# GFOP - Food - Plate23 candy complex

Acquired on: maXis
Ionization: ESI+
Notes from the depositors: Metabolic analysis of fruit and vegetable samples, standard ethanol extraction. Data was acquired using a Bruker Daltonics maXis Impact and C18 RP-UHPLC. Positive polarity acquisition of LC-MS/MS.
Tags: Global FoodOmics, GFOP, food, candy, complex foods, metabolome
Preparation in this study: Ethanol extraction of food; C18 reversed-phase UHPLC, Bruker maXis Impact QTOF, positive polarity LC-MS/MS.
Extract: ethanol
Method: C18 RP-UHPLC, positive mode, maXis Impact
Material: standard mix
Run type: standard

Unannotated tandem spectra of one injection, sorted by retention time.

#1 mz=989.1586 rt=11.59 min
msms <- data.frame(mz_values = c(989.1617, 707.4590, 987.1786, 986.6726, 765.5009, 823.5455, 533.3260, 99.0792, 986.1880, 475.2894, 649.4210, 591.3809, 824.5377, 966.6637, 881.5765, 708.4603),
  intensity_values = c(100, 5, 4, 4, 3, 3, 3, 3, 3, 3, 3, 2, 2, 2, 2, 2))

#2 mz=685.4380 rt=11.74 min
msms <- data.frame(mz_values = c(685.4347, 683.4278),
  intensity_values = c(100, 1))

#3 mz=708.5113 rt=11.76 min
msms <- data.frame(mz_values = c(607.3942, 663.4543, 551.3291, 495.2646, 664.4562, 608.3940, 552.3314, 496.2687, 439.2032, 609.3990, 553.3375, 665.4598, 495.4360, 467.4027, 439.3679, 607.2803),
  intensity_values = c(100, 94, 93, 75, 48, 44, 38, 29, 16, 12, 9, 8, 6, 5, 4, 3))

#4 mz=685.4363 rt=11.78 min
msms <- data.frame(mz_values = c(685.4361, 609.4009),
  intensity_values = c(100, 1))

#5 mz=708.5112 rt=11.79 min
msms <- data.frame(mz_values = c(607.3904, 495.2672, 551.3301, 663.4548, 608.3950, 552.3314, 664.4568, 496.2692, 439.2075, 665.4609, 705.4598, 609.4026, 495.4413, 439.3743, 553.3357, 497.2691, 610.4017, 440.2094, 708.5118, 383.1451, 467.4088, 552.2538),
  intensity_values = c(100, 73, 67, 66, 36, 34, 25, 20, 7, 7, 6, 6, 5, 5, 4, 4, 3, 3, 3, 3, 3, 3))

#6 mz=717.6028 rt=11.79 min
msms <- data.frame(mz_values = c(717.6005, 551.3312, 495.4398, 607.3889, 495.2692, 517.4221, 467.4132, 461.3637, 663.4519, 496.4437, 439.3810, 489.3898, 183.1758, 468.4158, 490.4033, 518.4266, 440.3821, 239.2378, 211.2103, 439.2030, 411.3480),
  intensity_values = c(100, 8, 8, 7, 7, 6, 6, 5, 4, 4, 3, 3, 3, 2, 2, 2, 2, 1, 1, 1, 1))

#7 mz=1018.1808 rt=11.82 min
msms <- data.frame(mz_values = c(1018.1820, 707.4642, 1016.2058, 649.4176, 823.5367, 1015.7060, 1015.2048, 87.0442, 708.4548, 765.5034, 200.1250, 475.2906),
  intensity_values = c(100, 5, 5, 5, 4, 4, 4, 4, 4, 4, 3, 3))

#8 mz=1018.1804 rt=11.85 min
msms <- data.frame(mz_values = c(1018.1785, 881.5628, 1015.7105, 823.5405, 591.3670),
  intensity_values = c(100, 4, 4, 3, 3))

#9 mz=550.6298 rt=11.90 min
msms <- data.frame(mz_values = c(550.6285, 135.0168),
  intensity_values = c(100, 5))

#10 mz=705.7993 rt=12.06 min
msms <- data.frame(mz_values = c(705.7996, 703.5811, 690.4651, 690.7942, 551.3380, 690.1373, 452.2814),
  intensity_values = c(100, 8, 8, 7, 6, 5, 5))

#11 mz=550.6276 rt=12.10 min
msms <- data.frame(mz_values = c(550.6279, 550.5534),
  intensity_values = c(100, 4))

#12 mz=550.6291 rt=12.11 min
msms <- data.frame(mz_values = c(550.6307),
  intensity_values = c(100))

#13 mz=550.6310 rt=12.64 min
msms <- data.frame(mz_values = c(550.6304),
  intensity_values = c(100))

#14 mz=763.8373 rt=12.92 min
msms <- data.frame(mz_values = c(184.0735, 763.8394, 761.5936, 760.5784, 101.0715, 185.0765),
  intensity_values = c(100, 65, 19, 11, 8, 6))

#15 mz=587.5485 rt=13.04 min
msms <- data.frame(mz_values = c(587.5490, 558.0147),
  intensity_values = c(100, 1))
